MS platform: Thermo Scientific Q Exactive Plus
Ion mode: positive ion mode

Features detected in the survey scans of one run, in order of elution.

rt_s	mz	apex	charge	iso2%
417	386.2387	5.9e5	1	-
418	87.0806	4.7e5	-	-
419	325.1761	1.9e6	1	-
419	265.1550	6.2e5	1	-
420	592.3903	1.9e6	1	7
420	569.3143	3.9e5	1	-
422	490.3223	1.2e6	1	4
423	111.0806	1.0e6	1	-
423	171.1018	4.4e5	1	-
423	153.0912	4.2e5	1	-
423	88.0759	2.7e6	-	-
425	266.1026	1.9e6	1	-
427	446.2963	4.1e5	1	-
427	561.3120	6.3e5	1	-
427	606.3696	4.7e5	1	-
427	343.2204	4.0e5	2	-
428	592.3179	5.1e5	1	6
428	120.0809	4.7e5	1	-
429	208.0971	6.9e5	1	-
429	325.1761	6.7e5	-	-
430	205.0862	6.0e5	1	-
430	416.2856	5.2e5	1	-
431	88.0759	2.7e6	-	-
431	235.1080	1.9e6	1	-
431	443.2489	6.0e5	1	-
431	280.1660	4.6e5	1	-
432	474.2546	3.9e5	1	-
434	304.6964	3.4e6	2	-
434	313.2097	2.6e6	2	-
434	636.4165	2.0e6	1	7
434	193.0497	6.0e5	-	-
434	255.0865	4.6e5	-	-
434	613.3408	4.4e5	1	-
435	220.1008	6.6e5	-	-
436	188.1283	1.3e6	1	-
436	534.3483	8.2e5	1	-
437	118.0863	2.5e6	-	-
437	430.2650	5.6e5	1	-
438	195.0654	2.3e6	1	-
438	177.0548	1.3e6	1	-
438	605.3387	5.3e5	1	10
438	320.1994	7.3e5	2	-
438	311.6861	4.9e5	2	-
439	88.0758	2.8e6	-	-
439	118.0863	2.3e6	-	-
439	225.0761	1.7e6	1	-
439	207.0655	1.1e6	1	-
439	307.1655	5.0e5	1	-
439	356.2280	4.6e5	-	-
440	365.2335	7.9e5	2	-
440	347.7149	4.0e5	2	-
441	220.0970	3.9e5	-	-
442	636.3442	4.6e5	1	-
442	331.1180	3.9e5	1	-
445	635.3848	2.3e6	1	7
446	680.4426	1.5e6	1	9
446	460.3117	5.4e5	1	-
446	349.2384	5.2e5	2	-
446	666.3908	3.2e6	1	8
446	316.1809	6.5e5	2	-
447	504.3014	3.7e6	1	5
447	487.2750	5.4e5	1	-
449	578.3750	6.5e5	1	-
449	296.2435	6.5e5	1	-
449	518.2808	3.9e5	1	-
450	251.1856	2.4e6	1	-
450	131.0857	7.3e5	1	-
450	342.2126	2.0e6	2	-
450	387.2465	9.5e5	2	-
451	245.1864	5.5e5	-	-
453	333.6993	1.3e6	2	-
453	325.1861	8.9e5	2	-
455	307.1654	6.8e5	1	-
455	680.3702	4.8e5	1	-
455	182.0813	2.0e6	1	-
455	325.1761	1.7e6	1	-
455	164.0707	1.0e6	1	-
455	309.1812	4.4e5	1	-
457	371.2515	1.9e6	2	-
457	679.4111	1.4e6	1	10
457	724.4688	7.2e5	1	-
457	386.2750	4.3e5	1	-
457	359.7136	4.2e5	2	-
458	417.2167	6.4e5	1	-
458	188.1283	9.5e5	1	-
458	338.1938	9.2e5	2	-
458	346.7072	6.4e5	2	-
458	321.1811	4.6e5	1	-
460	195.1381	3.8e5	1	-
461	299.1128	1.9e6	1	-
461	237.0760	8.4e5	1	-
461	321.0948	7.0e5	1	-
461	504.3378	3.9e5	1	-
462	710.4170	2.1e6	1	-
462	164.0708	9.4e5	-	-
462	409.2595	9.1e5	2	-
462	316.1394	6.0e5	1	-
462	344.1707	5.5e5	1	-
462	193.0497	4.8e5	1	-
462	622.4010	4.7e5	1	-
